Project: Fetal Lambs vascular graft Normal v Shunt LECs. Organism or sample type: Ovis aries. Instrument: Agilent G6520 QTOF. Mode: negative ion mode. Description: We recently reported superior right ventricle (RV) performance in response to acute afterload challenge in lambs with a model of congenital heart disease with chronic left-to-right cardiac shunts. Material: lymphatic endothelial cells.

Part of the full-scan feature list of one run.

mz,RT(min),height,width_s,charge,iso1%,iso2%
198.956,24.70,9.8e2,59,-,-,-
210.918,24.72,7.9e2,10,-,-,-
214.914,24.73,1.3e3,33,-,-,-
248.970,24.75,1.1e3,9,-,-,-
233.042,24.75,1.1e3,33,-,-,-
498.873,24.75,8.2e2,16,-,-,-
122.966,24.77,7.9e2,6,-,-,-
517.853,24.78,9.9e2,14,-,-,-
138.942,24.78,8.1e2,6,-,-,-
430.833,24.80,1.2e3,15,1,32,-
434.877,24.80,9.1e2,4,-,-,-
594.775,24.82,1.3e3,216,-,-,-
280.940,24.82,1.2e3,8,-,-,-
318.897,24.82,1.0e3,11,-,-,-
116.072,24.83,1.1e3,15,-,-,-
193.027,24.85,1.6e3,15,-,-,-
256.898,24.85,1.4e3,68,-,-,-
248.969,24.87,1.2e3,12,-,-,-
176.978,24.88,7.8e2,12,-,-,-
439.869,24.90,1.2e3,82,-,-,-
98.952,24.90,1.1e3,123,-,-,-
430.840,24.90,1.1e3,9,-,-,-
199.168,24.90,8.3e2,21,-,-,-
318.891,24.92,1.3e3,12,-,-,-
434.872,24.92,1.1e3,12,-,-,-
499.845,24.92,8.2e2,16,-,-,-
1062.016,24.95,1.0e3,57,-,-,-
254.953,24.97,8.7e2,9,-,-,-
458.900,24.97,8.5e2,49,-,-,-
498.873,24.97,7.8e2,6,-,-,-
436.859,24.98,1.5e3,9,-,-,-
612.784,24.98,8.8e2,105,-,-,-
205.015,24.98,8.7e2,15,-,-,-
285.044,24.98,8.3e2,6,-,-,-
227.201,24.98,8.1e2,48,-,-,-
251.020,24.98,8.1e2,11,-,-,-
596.806,25.00,7.6e2,27,-,-,-
192.993,25.02,1.5e3,17,-,-,-
458.830,25.02,1.1e3,22,-,-,-
446.886,25.02,8.6e2,24,-,-,-
233.926,25.03,1.4e3,9,-,-,-
460.896,25.03,9.5e2,30,-,-,-
198.958,25.03,9.0e2,14,-,-,-
253.027,25.05,1.1e3,32,-,-,-
250.020,25.05,1.0e3,23,-,-,-
353.859,25.05,7.9e2,8,-,-,-
656.790,25.07,1.2e3,210,-,-,-
291.199,25.07,8.4e2,50,-,-,-
997.008,25.07,7.8e2,58,-,-,-
196.887,25.08,1.3e3,11,-,-,-
264.034,25.08,1.3e3,23,-,-,-
300.993,25.08,1.3e3,51,-,-,-
256.897,25.10,1.4e3,10,-,-,-
580.816,25.10,8.4e2,22,-,-,-
318.894,25.12,1.2e3,26,-,-,-
256.235,25.12,9.6e2,41,-,-,-
201.024,25.13,1.3e3,112,-,-,-
500.852,25.13,1.2e3,16,-,-,-
434.864,25.15,1.3e3,8,-,-,-
406.863,25.15,1.1e3,43,-,-,-
430.835,25.17,1.2e3,63,-,-,-
354.855,25.17,1.0e3,8,-,-,-
280.940,25.17,8.6e2,10,-,-,-
168.963,25.17,8.4e2,16,-,-,-
191.003,25.17,8.2e2,9,-,-,-
477.839,25.18,8.9e2,26,-,-,-
173.076,25.18,8.7e2,228,-,-,-
251.016,25.18,8.4e2,4,-,-,-
552.818,25.20,1.4e3,74,1,49,-
442.859,25.23,9.9e2,61,-,-,-
166.021,25.23,8.6e2,30,-,-,-
496.876,25.23,8.2e2,32,-,-,-
257.925,25.25,1.2e3,8,-,-,-
243.968,25.25,9.9e2,61,-,-,-
416.869,25.25,9.6e2,11,-,-,-
205.013,25.25,8.8e2,8,-,-,-
136.871,25.25,8.5e2,18,-,-,-
350.841,25.25,8.0e2,22,-,-,-
134.972,25.27,9.3e2,29,-,-,-
137.937,25.27,9.0e2,41,-,-,-
455.837,25.27,7.8e2,7,-,-,-
468.885,25.27,7.8e2,31,-,-,-
177.033,25.28,8.1e2,7,-,-,-
855.978,25.28,7.7e2,52,-,-,-
577.817,25.30,1.1e3,232,-,-,-
638.778,25.30,1.1e3,14,1,51,-
441.862,25.30,7.8e2,16,-,-,-
176.045,25.32,1.4e3,120,-,-,-
264.030,25.32,1.3e3,15,-,-,-
312.895,25.32,1.3e3,59,-,-,-
691.973,25.32,1.3e3,65,-,-,-
259.921,25.33,8.5e2,45,-,-,-
457.834,25.37,1.4e3,11,-,-,-
455.830,25.37,8.8e2,7,-,-,-
380.891,25.37,8.0e2,10,-,-,-
285.046,25.37,7.8e2,27,-,-,-
210.917,25.37,7.7e2,17,-,-,-
138.938,25.38,1.2e3,174,-,-,-
209.006,25.38,9.0e2,67,-,-,-
254.953,25.40,1.1e3,33,-,-,-
